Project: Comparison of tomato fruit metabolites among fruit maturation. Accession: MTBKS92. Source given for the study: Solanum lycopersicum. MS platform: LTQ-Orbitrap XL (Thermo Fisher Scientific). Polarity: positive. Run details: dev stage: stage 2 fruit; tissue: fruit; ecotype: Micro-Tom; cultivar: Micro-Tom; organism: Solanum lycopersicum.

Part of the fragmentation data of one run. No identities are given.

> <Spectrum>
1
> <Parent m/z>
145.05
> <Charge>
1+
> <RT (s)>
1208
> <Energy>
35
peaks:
131.89 (100)

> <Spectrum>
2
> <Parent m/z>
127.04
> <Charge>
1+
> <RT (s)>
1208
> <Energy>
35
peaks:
122.16 (100)

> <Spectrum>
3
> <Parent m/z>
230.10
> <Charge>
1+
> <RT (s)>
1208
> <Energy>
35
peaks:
193.87 (100)

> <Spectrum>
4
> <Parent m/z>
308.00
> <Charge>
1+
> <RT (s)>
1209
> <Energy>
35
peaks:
142.84 (85);
244.73 (16);
248.80 (16);
249.87 (100);
261.26 (32);
280.72 (60)

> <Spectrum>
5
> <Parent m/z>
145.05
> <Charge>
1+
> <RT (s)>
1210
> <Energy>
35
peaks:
144.52 (100)

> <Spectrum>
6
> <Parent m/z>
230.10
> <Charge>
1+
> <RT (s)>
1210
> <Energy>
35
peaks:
181.80 (100)

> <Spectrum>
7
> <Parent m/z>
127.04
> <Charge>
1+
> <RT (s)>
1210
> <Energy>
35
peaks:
126.67 (100)

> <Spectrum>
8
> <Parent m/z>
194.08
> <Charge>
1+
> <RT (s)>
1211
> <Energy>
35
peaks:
193.60 (100);
194.58 (59)

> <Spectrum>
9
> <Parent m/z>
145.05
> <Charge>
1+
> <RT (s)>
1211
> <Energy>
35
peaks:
144.55 (100)

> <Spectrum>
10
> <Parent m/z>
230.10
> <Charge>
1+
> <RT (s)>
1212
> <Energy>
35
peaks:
229.56 (100)

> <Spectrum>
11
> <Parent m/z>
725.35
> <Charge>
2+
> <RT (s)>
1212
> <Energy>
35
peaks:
294.47 (20);
295.55 (4);
324.52 (4);
456.25 (22);
457.60 (3);
568.21 (5);
569.38 (4);
634.46 (5);
635.12 (7);
707.31 (3);
814.01 (39);
814.93 (24);
975.99 (100);
976.93 (83)

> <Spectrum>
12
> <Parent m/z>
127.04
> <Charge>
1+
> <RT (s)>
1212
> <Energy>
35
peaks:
102.92 (76);
125.06 (100)

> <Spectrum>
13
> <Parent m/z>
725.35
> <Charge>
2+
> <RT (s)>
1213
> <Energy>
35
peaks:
294.62 (17);
324.42 (6);
455.84 (3);
456.47 (14);
618.33 (3);
634.39 (7);
724.99 (7);
802.16 (3);
814.03 (27);
815.04 (10);
975.96 (100);
977.07 (38)

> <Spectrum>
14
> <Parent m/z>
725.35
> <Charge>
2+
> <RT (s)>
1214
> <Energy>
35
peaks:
294.55 (26);
295.61 (3);
324.52 (11);
455.54 (5);
456.33 (26);
457.48 (5);
618.21 (5);
634.81 (7);
716.38 (3);
725.03 (4);
814.03 (27);
815.01 (21);
976.05 (96);
977.02 (100)

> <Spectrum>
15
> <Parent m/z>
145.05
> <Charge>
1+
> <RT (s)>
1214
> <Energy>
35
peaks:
144.67 (100)

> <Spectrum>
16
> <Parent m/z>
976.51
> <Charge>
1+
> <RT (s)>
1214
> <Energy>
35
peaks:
573.96 (5);
592.04 (5);
633.90 (6);
652.02 (10);
653.12 (3);
813.96 (4);
916.07 (100);
917.05 (42)

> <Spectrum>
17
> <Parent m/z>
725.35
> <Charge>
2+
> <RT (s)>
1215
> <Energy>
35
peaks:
294.60 (14);
324.53 (6);
456.20 (20);
618.17 (4);
634.02 (4);
634.87 (5);
649.69 (4);
813.97 (31);
814.98 (6);
976.00 (100);
977.02 (28)

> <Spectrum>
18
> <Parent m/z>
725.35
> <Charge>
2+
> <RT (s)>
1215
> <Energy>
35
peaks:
294.59 (22);
295.73 (4);
324.46 (10);
456.32 (29);
457.49 (6);
486.37 (4);
634.13 (3);
634.99 (8);
814.02 (29);
815.02 (25);
976.02 (93);
976.99 (100);
978.08 (5)

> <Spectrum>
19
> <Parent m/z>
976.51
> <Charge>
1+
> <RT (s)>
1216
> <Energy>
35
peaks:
574.00 (5);
591.98 (6);
633.96 (7);
652.00 (10);
813.99 (5);
916.00 (100);
917.03 (33)

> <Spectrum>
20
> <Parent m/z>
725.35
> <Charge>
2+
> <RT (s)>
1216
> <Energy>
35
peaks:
294.61 (28);
456.27 (19);
490.73 (100);
573.84 (16);
685.52 (22);
726.94 (15);
813.98 (19);
815.01 (23);
816.10 (14);
976.06 (37);
977.14 (80);
978.12 (72);
1432.04 (22);
1433.05 (27)

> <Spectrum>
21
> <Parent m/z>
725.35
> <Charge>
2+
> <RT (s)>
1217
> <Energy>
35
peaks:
294.56 (12);
324.49 (9);
456.36 (17);
634.93 (3);
813.97 (25);
815.14 (5);
975.98 (100);
977.11 (35)

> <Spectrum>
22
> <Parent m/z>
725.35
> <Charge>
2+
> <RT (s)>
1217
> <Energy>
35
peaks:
294.57 (24);
295.66 (4);
324.49 (10);
456.28 (27);
457.42 (7);
486.54 (4);
554.14 (4);
634.88 (8);
716.17 (3);
813.90 (27);
815.00 (24);
976.05 (84);
977.03 (100);
977.96 (3)

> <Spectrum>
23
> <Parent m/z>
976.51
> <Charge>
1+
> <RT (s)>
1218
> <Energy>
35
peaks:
574.02 (4);
591.95 (5);
633.90 (6);
652.01 (9);
814.05 (4);
916.01 (100);
917.06 (39)

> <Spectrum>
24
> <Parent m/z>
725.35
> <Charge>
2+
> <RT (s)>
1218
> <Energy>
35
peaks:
294.57 (10);
437.01 (8);
455.97 (10);
490.65 (100);
491.51 (15);
598.58 (7);
707.71 (8);
814.05 (11);
815.10 (20);
976.14 (26);
977.02 (63);
978.06 (41);
1432.10 (20);
1433.26 (13)

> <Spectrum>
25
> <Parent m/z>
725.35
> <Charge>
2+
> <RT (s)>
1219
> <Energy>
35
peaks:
294.61 (16);
324.56 (8);
456.23 (22);
634.64 (5);
813.97 (29);
815.04 (7);
976.06 (100);
977.00 (18)

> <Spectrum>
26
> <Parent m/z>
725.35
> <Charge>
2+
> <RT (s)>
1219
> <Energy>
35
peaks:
294.56 (27);
295.66 (3);
324.48 (12);
455.64 (5);
456.35 (26);
457.40 (6);
618.25 (4);
634.93 (7);
716.31 (3);
814.02 (31);
815.07 (26);
976.02 (97);
976.99 (100)

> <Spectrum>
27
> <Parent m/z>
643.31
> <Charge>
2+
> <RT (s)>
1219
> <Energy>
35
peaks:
294.69 (10);
295.56 (4);
324.50 (7);
455.69 (4);
456.60 (13);
552.75 (7);
590.00 (11);
591.07 (13);
625.80 (5);
752.71 (5);
811.99 (100);
812.93 (91);
847.78 (6);
1267.82 (6)

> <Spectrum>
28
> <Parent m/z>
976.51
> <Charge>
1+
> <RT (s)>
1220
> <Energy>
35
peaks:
574.02 (5);
591.98 (6);
633.95 (6);
652.04 (9);
814.00 (5);
916.09 (100);
917.05 (41)

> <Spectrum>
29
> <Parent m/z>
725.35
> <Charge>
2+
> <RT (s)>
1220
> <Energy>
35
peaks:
294.52 (17);
324.67 (7);
455.53 (4);
456.32 (16);
634.85 (4);
716.02 (3);
724.96 (9);
814.00 (30);
814.99 (8);
975.99 (100);
977.09 (36)

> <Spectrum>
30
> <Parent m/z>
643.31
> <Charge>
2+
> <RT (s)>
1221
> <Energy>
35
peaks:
294.49 (29);
324.56 (10);
381.78 (7);
435.77 (13);
456.33 (9);
457.05 (7);
568.23 (9);
590.98 (12);
619.70 (11);
625.78 (28);
651.28 (9);
753.09 (6);
811.96 (100);
813.05 (100)
